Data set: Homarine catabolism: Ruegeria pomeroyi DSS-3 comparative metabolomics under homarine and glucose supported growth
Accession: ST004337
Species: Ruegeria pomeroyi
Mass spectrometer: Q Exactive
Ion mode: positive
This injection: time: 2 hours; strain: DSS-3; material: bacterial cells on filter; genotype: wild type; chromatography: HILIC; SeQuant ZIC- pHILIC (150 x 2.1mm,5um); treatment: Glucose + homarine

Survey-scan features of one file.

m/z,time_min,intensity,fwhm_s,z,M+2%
97.065,24.47,1.8e4,6,-,-
142.996,24.47,1.7e4,8,-,-
166.050,24.47,1.5e4,9,-,-
240.143,24.48,2.9e4,23,-,-
150.066,24.48,2.6e4,62,-,-
125.096,24.48,2.3e4,10,-,-
127.075,24.48,2.3e4,12,-,-
176.962,24.48,2.2e4,35,-,-
91.042,24.48,2.2e4,25,-,-
102.022,24.48,1.7e4,26,-,-
148.087,24.48,1.7e4,12,-,-
112.112,24.48,1.6e4,6,-,-
143.997,24.50,3.1e4,63,-,-
161.092,24.50,2.0e4,19,-,-
125.038,24.51,6.8e4,30,-,-
125.108,24.51,2.4e4,15,-,-
352.921,24.51,2.3e4,38,-,-
168.113,24.51,2.3e4,11,-,-
113.079,24.51,2.2e4,48,-,-
157.061,24.51,2.0e4,25,-,-
216.012,24.53,3.9e4,5,-,-
400.887,24.53,3.4e4,23,-,-
230.085,24.53,2.8e4,47,-,-
144.066,24.53,2.6e4,57,-,-
97.008,24.53,2.3e4,10,-,-
225.207,24.53,2.2e4,12,-,-
107.086,24.53,2.1e4,44,-,-
100.059,24.53,2.1e4,8,-,-
149.060,24.53,1.9e4,17,-,-
151.112,24.53,1.6e4,14,-,-
102.034,24.55,6.2e4,33,-,-
138.034,24.55,4.6e4,67,-,-
185.103,24.55,2.7e4,19,-,-
200.034,24.55,2.5e4,34,-,-
232.114,24.55,2.0e4,13,-,-
115.070,24.55,2.0e4,11,-,-
141.048,24.55,1.8e4,24,-,-
99.067,24.55,1.7e4,14,-,-
176.103,24.55,1.6e4,8,-,-
120.024,24.56,1.6e5,74,-,-
274.944,24.56,3.8e4,51,-,-
180.940,24.56,3.2e4,43,-,-
70.041,24.56,1.7e4,11,-,-
98.080,24.56,1.7e4,6,-,-
220.920,24.58,3.8e4,48,-,-
303.903,24.58,2.2e4,63,-,-
86.073,24.58,2.0e4,8,-,-
202.144,24.58,1.9e4,6,-,-
241.155,24.59,3.5e4,93,-,-
173.001,24.59,2.0e4,13,-,-
199.119,24.59,1.8e4,13,-,-
139.050,24.59,1.6e4,4,-,-
198.906,24.61,1.8e4,8,-,-
169.072,24.61,1.8e4,10,-,-
122.045,24.61,1.8e4,20,-,-
105.045,24.61,1.8e4,16,-,-
126.055,24.61,1.7e4,16,-,-
102.068,24.61,1.6e4,8,-,-
100.025,24.63,9.6e4,66,-,-
257.968,24.63,2.7e4,131,-,-
151.035,24.63,2.6e4,55,-,-
102.128,24.63,2.4e4,28,-,-
183.102,24.63,2.4e4,10,-,-
121.076,24.63,2.0e4,17,-,-
163.075,24.63,1.8e4,31,-,-
125.986,24.64,3.4e4,22,-,-
174.113,24.64,2.3e4,6,-,-
127.075,24.66,3.4e4,8,-,-
61.049,24.66,2.7e4,39,-,-
151.071,24.66,2.3e4,10,-,-
157.086,24.66,2.1e4,19,-,-
256.976,24.66,1.9e4,18,-,-
108.058,24.66,1.9e4,6,-,-
275.928,24.66,1.8e4,17,-,-
112.112,24.66,1.7e4,5,-,-
141.051,24.67,1.9e5,118,-,-
136.950,24.67,9.3e4,29,-,-
99.532,24.67,3.4e4,58,-,-
124.097,24.67,3.1e4,43,-,-
244.191,24.67,2.6e4,22,-,-
340.916,24.67,2.4e4,14,-,-
172.116,24.67,2.2e4,7,-,-
154.086,24.67,2.1e4,9,-,-
188.128,24.67,1.9e4,13,-,-
84.045,24.69,1.4e5,49,-,-
159.062,24.69,4.0e4,19,-,-
259.148,24.69,3.4e4,45,-,-
115.095,24.69,3.2e4,49,-,-
61.051,24.69,2.9e4,27,-,-
86.074,24.69,2.8e4,6,-,-
148.944,24.69,2.7e4,31,-,-
143.101,24.69,2.6e4,27,-,-
96.024,24.69,2.0e4,74,-,-
150.092,24.69,1.9e4,6,-,-
114.968,24.69,1.7e4,6,-,-
152.128,24.71,2.7e4,52,-,-
284.867,24.71,2.7e4,23,-,-
218.949,24.71,2.3e4,9,-,-
396.915,24.71,2.0e4,19,-,-
137.050,24.72,8.9e4,98,-,-
261.946,24.72,3.0e4,38,-,-
392.288,24.72,2.0e4,13,-,-
413.884,24.72,2.0e4,19,-,-
164.136,24.72,1.6e4,9,-,-
198.055,24.74,1.0e5,75,-,-
179.061,24.74,7.7e4,68,-,-
277.924,24.74,2.0e4,4,-,-
114.030,24.74,1.8e4,9,-,-
144.043,24.74,1.7e4,15,-,-
144.138,24.74,1.7e4,8,-,-
419.915,24.74,1.6e4,6,-,-
112.932,24.74,1.6e4,8,-,-
163.033,24.75,2.4e4,10,-,-
123.092,24.75,2.0e4,8,-,-
144.113,24.77,9.6e4,29,-,-
296.926,24.77,4.1e4,38,-,-
213.077,24.77,2.7e4,11,-,-
252.144,24.77,2.3e4,22,-,-
239.027,24.77,2.3e4,13,-,-
74.037,24.77,1.7e4,8,-,-
130.933,24.79,7.0e4,87,-,-
155.982,24.79,3.9e4,13,-,-
171.088,24.79,2.7e4,40,-,-
97.051,24.79,2.4e4,19,-,-
164.082,24.79,2.2e4,14,-,-
237.993,24.79,2.2e4,7,-,-
150.128,24.79,2.1e4,13,-,-
98.080,24.79,2.1e4,14,-,-
125.096,24.80,3.1e4,19,-,-
198.149,24.80,2.2e4,47,-,-
141.048,24.80,2.0e4,9,-,-
268.893,24.82,6.4e4,78,-,-
175.039,24.82,3.7e4,19,-,-
198.906,24.82,1.9e4,7,-,-
138.091,24.83,4.4e4,44,-,-
115.076,24.83,3.7e4,9,-,-
123.117,24.83,2.3e4,40,-,-
239.964,24.83,2.1e4,8,-,-
135.067,24.83,1.9e4,10,-,-
96.958,24.85,1.7e5,97,-,-
88.051,24.85,1.0e5,57,-,-
170.925,24.85,6.1e4,66,-,-
127.048,24.85,5.7e4,29,-,-
77.039,24.85,4.9e4,15,-,-
142.052,24.85,3.0e4,62,-,-
146.081,24.85,2.1e4,9,-,-
171.138,24.85,1.8e4,12,-,-
172.116,24.87,1.8e4,6,-,-
121.966,24.87,1.8e4,8,-,-
124.044,24.87,1.7e4,7,-,-
174.001,24.88,5.9e4,58,-,-
82.014,24.88,3.9e4,63,-,-
154.948,24.88,2.5e4,18,-,-
236.897,24.90,9.7e4,55,-,-
315.971,24.90,2.6e4,55,-,-
123.075,24.90,1.9e4,16,-,-
94.046,24.91,3.3e4,53,-,-
284.867,24.91,2.7e4,8,-,-
156.102,24.91,1.8e4,17,-,-
140.997,24.93,3.8e4,36,-,-
260.912,24.93,3.0e4,37,-,-
220.925,24.93,2.6e4,6,-,-
113.035,24.93,2.1e4,13,-,-
62.983,24.94,1.4e5,15,-,-
340.916,24.94,1.9e4,4,-,-
